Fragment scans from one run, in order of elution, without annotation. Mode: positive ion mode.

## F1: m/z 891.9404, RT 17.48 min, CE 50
477.2259 99
541.9732 100

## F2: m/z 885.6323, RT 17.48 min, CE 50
110.0711 100
120.0812 33
129.1027 48
283.2854 21
458.2075 22
681.2179 22

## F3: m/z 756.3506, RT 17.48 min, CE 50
83.0606 42
84.0808 79
86.0964 100
87.0845 54
110.0714 100
228.9475 50
344.9858 52
742.4969 43

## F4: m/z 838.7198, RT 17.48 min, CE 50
110.0711 100
200.5673 61
729.7166 59

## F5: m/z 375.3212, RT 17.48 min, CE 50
60.4481 79
66.5660 100
75.2902 83
87.1977 81
113.1239 81
183.5809 76
222.7035 88

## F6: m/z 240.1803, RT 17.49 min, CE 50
60.1441 79
65.3424 100
91.4725 100
96.2250 86

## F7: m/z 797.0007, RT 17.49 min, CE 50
442.1473 28
467.1924 29
553.3123 42
554.2930 26
654.3569 100
749.4410 33
767.4455 59
768.4393 46
772.4327 44
778.4108 31

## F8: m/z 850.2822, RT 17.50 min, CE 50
446.9817 100

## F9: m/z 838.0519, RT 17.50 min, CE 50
492.0751 94
606.5081 100
672.9288 99

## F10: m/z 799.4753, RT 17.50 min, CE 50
470.3678 100

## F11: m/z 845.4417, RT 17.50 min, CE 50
108.3242 12
110.0712 100
129.1023 39
224.5063 14
228.4176 24
265.7288 12

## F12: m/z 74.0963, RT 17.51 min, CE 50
46.0650 11
74.0964 100

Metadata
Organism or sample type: Homo sapiens (uninfected)
Instrument: Thermo Orbitrap Exploris 240
Material: red blood cells
Dose: 41 µM
Time: 8 h
Health: uninfected
Sample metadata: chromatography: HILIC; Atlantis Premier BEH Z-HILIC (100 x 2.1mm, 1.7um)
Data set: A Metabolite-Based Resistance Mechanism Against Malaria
